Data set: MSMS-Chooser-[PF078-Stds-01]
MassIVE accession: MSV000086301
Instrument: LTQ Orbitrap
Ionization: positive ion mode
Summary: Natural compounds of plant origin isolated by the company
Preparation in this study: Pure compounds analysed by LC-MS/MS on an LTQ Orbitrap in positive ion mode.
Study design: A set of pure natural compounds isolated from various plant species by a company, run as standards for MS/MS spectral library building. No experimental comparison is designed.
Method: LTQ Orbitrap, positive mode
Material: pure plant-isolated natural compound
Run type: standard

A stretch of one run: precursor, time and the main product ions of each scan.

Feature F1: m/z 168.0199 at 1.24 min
61.011 [2588]; 62.019 [786]; 62.991 [6914]; 78.014 [10000]; 79.022 [4297]; 80.009 [754]; 90.948 [659]; 108.016 [5239]; 114.986 [1248]; 123.991 [1523]; 129.013 [1037]; 134.920 [1288]; 134.956 [3958]; 138.018 [2622]; 144.988 [2341]; 150.951 [3857]; 152.930 [981]; 152.966 [2479]

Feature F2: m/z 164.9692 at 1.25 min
55.039 [399]; 61.011 [538]; 62.019 [5791]; 79.022 [8369]; 84.960 [3699]; 86.956 [562]; 105.981 [710]; 114.986 [9956]; 123.991 [10000]; 134.920 [1902]; 144.987 [3206]; 150.951 [3062]; 152.931 [966]

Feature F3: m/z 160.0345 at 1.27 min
56.936 [284]; 63.998 [275]; 65.994 [490]; 79.022 [7744]; 80.021 [2457]; 80.025 [6714]; 81.017 [10000]; 82.021 [6567]; 107.000 [264]; 108.996 [345]; 116.005 [545]; 118.001 [814]; 127.006 [319]

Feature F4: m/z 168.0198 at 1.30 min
61.011 [2617]; 62.019 [1129]; 62.990 [6655]; 72.938 [782]; 78.014 [10000]; 79.022 [4944]; 99.011 [1064]; 108.016 [6372]; 114.986 [1788]; 123.991 [1455]; 129.012 [1122]; 134.919 [1609]; 134.956 [4109]; 138.018 [3167]; 144.988 [2109]; 150.951 [4646]; 152.930 [965]; 152.966 [2119]

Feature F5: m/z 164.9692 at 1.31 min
61.011 [537]; 62.019 [5850]; 79.022 [8052]; 84.960 [4995]; 107.931 [541]; 114.986 [10000]; 123.991 [9082]; 127.933 [685]; 134.919 [2014]; 137.012 [645]; 144.988 [4497]; 150.951 [2693]

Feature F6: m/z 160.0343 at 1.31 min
55.935 [308]; 63.998 [624]; 65.994 [329]; 66.998 [205]; 72.081 [257]; 79.022 [7148]; 80.021 [2018]; 80.025 [6440]; 81.017 [10000]; 82.021 [7236]; 107.000 [244]; 116.005 [710]; 118.002 [1399]

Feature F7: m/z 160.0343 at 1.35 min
55.935 [437]; 63.998 [271]; 65.994 [398]; 72.081 [556]; 79.022 [7441]; 80.021 [2125]; 80.025 [6172]; 81.017 [10000]; 82.021 [7061]; 108.997 [275]; 113.963 [220]; 116.005 [879]; 117.003 [349]; 118.002 [748]; 118.999 [255]

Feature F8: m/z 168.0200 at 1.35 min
61.011 [2629]; 62.991 [7754]; 78.014 [10000]; 79.022 [5220]; 90.948 [911]; 99.011 [1324]; 108.016 [6084]; 114.986 [2073]; 123.991 [983]; 129.013 [1442]; 131.007 [900]; 134.920 [2365]; 134.956 [5156]; 138.018 [3479]; 144.988 [2698]; 150.951 [4810]; 152.930 [1047]; 152.967 [2908]

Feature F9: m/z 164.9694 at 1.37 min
62.019 [6484]; 63.956 [474]; 76.945 [539]; 79.022 [8906]; 84.960 [5244]; 86.956 [1087]; 92.004 [1235]; 105.980 [677]; 114.986 [10000]; 123.991 [8643]; 134.919 [3401]; 137.012 [810]; 144.987 [2903]; 148.851 [635]; 150.951 [4187]; 152.930 [768]

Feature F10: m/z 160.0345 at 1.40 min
55.935 [343]; 56.935 [271]; 62.061 [309]; 63.998 [262]; 65.994 [519]; 72.081 [413]; 72.938 [222]; 79.022 [7295]; 80.021 [2352]; 80.025 [5981]; 81.017 [10000]; 82.021 [6504]; 107.000 [458]; 116.005 [1114]; 117.003 [304]; 118.001 [1224]; 129.952 [277]; 131.974 [292]

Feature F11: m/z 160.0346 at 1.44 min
55.935 [342]; 56.936 [266]; 63.998 [527]; 65.994 [502]; 72.081 [507]; 79.022 [8174]; 80.021 [1902]; 80.025 [5601]; 81.017 [10000]; 82.021 [5601]; 99.906 [222]; 107.000 [406]; 108.996 [558]; 113.964 [560]; 116.005 [1400]; 118.002 [1172]; 147.963 [291]

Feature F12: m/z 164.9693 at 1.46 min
56.966 [781]; 61.011 [903]; 62.019 [5625]; 77.086 [584]; 79.022 [8584]; 84.960 [6890]; 86.956 [673]; 102.970 [933]; 114.986 [10000]; 123.991 [9375]; 132.997 [800]; 134.919 [2275]; 144.988 [3936]; 150.951 [3630]; 152.930 [1182]

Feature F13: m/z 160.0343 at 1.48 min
55.935 [541]; 63.998 [430]; 65.994 [513]; 72.081 [410]; 77.923 [264]; 79.022 [7466]; 80.021 [1910]; 80.025 [5952]; 81.017 [10000]; 82.021 [6045]; 108.997 [623]; 109.976 [295]; 112.908 [240]; 113.963 [363]; 116.005 [1393]; 117.003 [609]; 118.002 [1372]; 147.962 [287]

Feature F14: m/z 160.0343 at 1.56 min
55.935 [814]; 63.998 [332]; 65.994 [558]; 72.081 [673]; 79.022 [6187]; 80.021 [2544]; 80.025 [5732]; 81.017 [10000]; 82.021 [5610]; 107.000 [667]; 108.996 [646]; 116.005 [3052]; 117.003 [439]; 118.002 [1582]; 127.007 [317]; 129.952 [310]; 147.962 [353]; 154.956 [387]

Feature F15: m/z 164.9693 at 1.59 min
61.001 [710]; 62.019 [4570]; 79.022 [6514]; 84.960 [10000]; 86.956 [980]; 102.970 [2083]; 111.845 [699]; 114.986 [6514]; 121.012 [728]; 123.991 [5864]; 134.919 [2385]; 144.988 [2338]; 149.843 [723]; 150.951 [2722]; 157.052 [799]

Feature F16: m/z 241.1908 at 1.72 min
84.960 [10000]; 102.970 [845]; 134.978 [250]; 162.973 [4414]; 180.984 [8408]; 198.994 [1049]; 241.191 [956]

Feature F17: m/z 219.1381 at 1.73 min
61.011 [1764]; 134.956 [1602]; 140.997 [235]; 150.951 [901]; 152.967 [553]; 157.010 [204]; 159.006 [10000]; 168.961 [266]; 177.091 [488]; 178.945 [772]; 192.962 [440]; 196.957 [602]; 200.999 [1156]; 219.138 [450]

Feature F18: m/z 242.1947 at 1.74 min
77.950 [235]; 84.960 [10000]; 85.964 [1035]; 86.964 [341]; 102.970 [1183]; 151.080 [272]; 162.973 [2061]; 163.976 [1439]; 164.969 [1127]; 180.984 [4902]; 181.987 [2568]; 182.979 [3125]; 199.997 [295]; 200.990 [417]; 231.032 [272]; 242.194 [3137]

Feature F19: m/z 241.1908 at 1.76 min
84.960 [10000]; 102.970 [811]; 134.979 [256]; 162.973 [4263]; 180.984 [8594]; 198.995 [1091]; 204.000 [222]; 241.191 [1354]

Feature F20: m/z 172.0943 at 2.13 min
51.076 [545]; 52.925 [485]; 72.938 [750]; 79.022 [629]; 84.960 [832]; 89.940 [2686]; 94.032 [4160]; 104.070 [621]; 107.950 [2515]; 122.019 [1117]; 125.960 [1549]; 130.966 [4033]; 148.977 [10000]; 150.014 [1581]; 172.094 [5684]

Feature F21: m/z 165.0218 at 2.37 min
56.965 [1476]; 62.019 [1107]; 70.981 [1620]; 79.022 [1288]; 84.960 [9058]; 86.956 [640]; 86.964 [814]; 88.991 [607]; 102.970 [728]; 114.986 [1125]; 123.992 [1490]; 133.028 [622]; 134.978 [2174]; 135.044 [1333]; 137.049 [928]; 144.025 [948]; 152.989 [2112]; 163.038 [10000]

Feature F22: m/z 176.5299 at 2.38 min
56.965 [977]; 70.981 [900]; 97.995 [442]; 107.000 [3347]; 116.005 [10000]; 117.002 [1290]; 125.010 [944]; 128.950 [855]; 132.961 [484]; 134.978 [1879]; 135.945 [513]; 146.007 [568]; 146.961 [698]; 152.989 [1992]; 163.039 [6660]; 164.042 [729]; 165.021 [617]; 167.005 [674]

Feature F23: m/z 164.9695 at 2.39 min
56.965 [2827]; 62.019 [997]; 70.981 [1610]; 79.022 [2157]; 84.960 [10000]; 86.956 [897]; 86.964 [1196]; 102.970 [903]; 114.986 [1121]; 123.991 [1342]; 133.028 [1210]; 134.032 [1251]; 134.978 [2458]; 135.034 [825]; 136.047 [909]; 150.951 [678]; 152.989 [2264]; 163.039 [9604]

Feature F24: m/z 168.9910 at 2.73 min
61.011 [821]; 86.956 [724]; 140.996 [775]; 143.011 [1020]; 159.006 [10000]

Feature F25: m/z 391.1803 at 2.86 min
71.086 [569]; 102.070 [378]; 138.053 [465]; 149.023 [3728]; 166.047 [867]; 167.034 [548]; 227.810 [380]; 252.914 [523]; 274.138 [3135]; 391.180 [10000]

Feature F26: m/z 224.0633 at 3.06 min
55.935 [613]; 61.011 [1189]; 62.019 [10000]; 71.930 [1677]; 72.938 [916]; 90.948 [939]; 114.948 [635]; 118.925 [876]; 132.959 [572]; 134.956 [790]; 150.951 [713]; 154.947 [1754]; 155.975 [3118]; 156.963 [669]; 156.983 [1142]; 172.957 [782]; 177.956 [1697]; 200.971 [2369]

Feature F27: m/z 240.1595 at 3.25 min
69.071 [232]; 81.070 [485]; 84.960 [10000]; 92.004 [455]; 102.970 [765]; 162.973 [4832]; 180.984 [8340]; 198.994 [1367]; 204.000 [403]; 240.158 [365]

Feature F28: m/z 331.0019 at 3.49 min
92.009 [1252]; 98.984 [10000]; 176.988 [1326]; 252.995 [754]

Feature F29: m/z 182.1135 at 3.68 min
56.943 [294]; 61.011 [1620]; 72.938 [544]; 79.021 [366]; 79.055 [10000]; 84.960 [324]; 92.005 [358]; 96.972 [386]; 97.969 [428]; 113.963 [2817]; 131.974 [1245]; 141.959 [717]; 143.984 [284]; 154.947 [573]; 155.975 [295]; 159.006 [7964]; 159.969 [514]; 182.113 [491]

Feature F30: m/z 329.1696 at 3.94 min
98.984 [497]; 147.060 [323]; 165.070 [443]; 167.085 [382]; 173.075 [10000]; 174.072 [286]; 183.080 [1390]; 251.123 [554]; 329.169 [3557]

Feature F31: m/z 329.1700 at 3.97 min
79.055 [201]; 98.984 [396]; 145.080 [289]; 147.060 [476]; 155.085 [209]; 165.070 [660]; 167.085 [279]; 173.076 [10000]; 174.072 [396]; 183.080 [1587]; 251.122 [681]; 329.169 [4526]

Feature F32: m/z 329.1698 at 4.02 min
91.015 [583]; 97.950 [576]; 98.984 [3486]; 173.075 [10000]; 183.080 [1320]; 329.169 [4136]

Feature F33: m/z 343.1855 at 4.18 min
74.948 [443]; 92.010 [518]; 128.153 [456]; 166.908 [458]; 167.085 [636]; 182.072 [512]; 187.091 [10000]; 197.095 [1589]; 204.124 [464]; 265.137 [693]; 343.184 [6050]

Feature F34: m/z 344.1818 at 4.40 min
92.004 [597]; 173.049 [501]; 182.072 [478]; 188.087 [10000]; 197.096 [898]; 266.134 [1034]; 280.745 [475]; 327.077 [1555]; 344.182 [3806]

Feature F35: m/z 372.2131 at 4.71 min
167.085 [428]; 183.080 [780]; 201.095 [2041]; 215.120 [331]; 216.119 [10000]; 225.127 [1768]; 294.165 [659]; 313.917 [279]; 372.213 [6948]

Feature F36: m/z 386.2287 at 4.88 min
62.069 [408]; 92.004 [525]; 92.059 [465]; 93.090 [456]; 118.093 [453]; 215.111 [1483]; 230.134 [10000]; 239.142 [1600]; 252.098 [460]; 308.180 [1073]; 386.227 [7100]

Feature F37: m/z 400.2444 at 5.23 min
52.048 [504]; 167.086 [1350]; 244.150 [10000]; 253.158 [947]; 322.199 [852]; 400.244 [5024]

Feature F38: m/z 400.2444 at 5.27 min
66.006 [573]; 124.914 [659]; 244.150 [10000]; 253.159 [1249]; 322.197 [1702]; 400.243 [7256]

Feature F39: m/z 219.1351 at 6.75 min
61.011 [1080]; 72.937 [493]; 76.963 [312]; 79.022 [1227]; 89.940 [668]; 90.948 [456]; 133.951 [346]; 133.959 [2184]; 134.956 [10000]; 150.951 [7207]; 151.970 [367]; 152.966 [5073]; 168.961 [2216]; 177.948 [529]; 178.946 [4314]; 192.961 [1073]; 195.960 [654]; 196.956 [6528]

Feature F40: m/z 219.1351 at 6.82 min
61.011 [880]; 72.937 [540]; 79.022 [958]; 90.948 [569]; 133.959 [1881]; 134.956 [10000]; 150.951 [6895]; 152.966 [3779]; 156.867 [399]; 168.961 [1807]; 178.945 [4238]; 192.962 [977]; 195.959 [562]; 196.956 [6167]; 219.136 [424]

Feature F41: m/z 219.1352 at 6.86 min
61.011 [1420]; 72.938 [603]; 79.022 [1088]; 89.940 [621]; 90.948 [973]; 133.959 [2345]; 134.956 [10000]; 136.087 [870]; 150.951 [7437]; 152.966 [4631]; 168.961 [1987]; 177.949 [615]; 178.109 [553]; 178.946 [5049]; 192.962 [1237]; 195.959 [891]; 196.956 [5986]; 219.135 [1111]

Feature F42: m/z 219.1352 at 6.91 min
61.011 [919]; 76.926 [657]; 79.022 [793]; 89.940 [779]; 90.948 [1221]; 133.959 [2085]; 134.956 [10000]; 136.087 [948]; 137.082 [1066]; 150.951 [8423]; 152.966 [4324]; 168.961 [3228]; 178.946 [4678]; 192.962 [1716]; 195.960 [790]; 196.956 [6045]; 202.108 [726]; 219.136 [1415]

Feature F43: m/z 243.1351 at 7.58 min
120.055 [1281]; 161.082 [8965]; 179.092 [1228]; 202.108 [10000]; 220.119 [3059]; 235.221 [579]; 243.135 [1671]

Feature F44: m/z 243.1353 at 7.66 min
120.055 [582]; 161.082 [10000]; 179.093 [1549]; 202.109 [9551]; 205.803 [609]; 220.119 [3198]; 243.136 [2664]

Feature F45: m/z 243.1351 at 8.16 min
51.018 [395]; 94.088 [482]; 120.055 [820]; 161.082 [9692]; 179.092 [1168]; 202.109 [10000]; 220.119 [3564]; 243.135 [2700]

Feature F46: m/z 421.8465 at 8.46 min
84.960 [6279]; 132.910 [775]; 174.900 [1799]; 175.904 [744]; 176.900 [2607]; 192.911 [2194]; 194.911 [3860]; 206.912 [1455]; 212.922 [1054]; 224.922 [2335]; 242.931 [954]; 248.900 [3762]; 250.900 [6152]; 250.939 [1122]; 266.910 [2321]; 268.911 [10000]; 372.239 [784]; 398.829 [2642]

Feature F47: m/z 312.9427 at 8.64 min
114.139 [751]; 130.998 [731]; 147.164 [734]; 191.881 [649]; 195.876 [1641]; 213.886 [2119]; 225.885 [10000]; 235.870 [1694]; 243.895 [1394]; 248.901 [884]; 254.886 [1028]; 263.865 [2029]; 267.896 [951]; 290.912 [1216]; 308.900 [798]
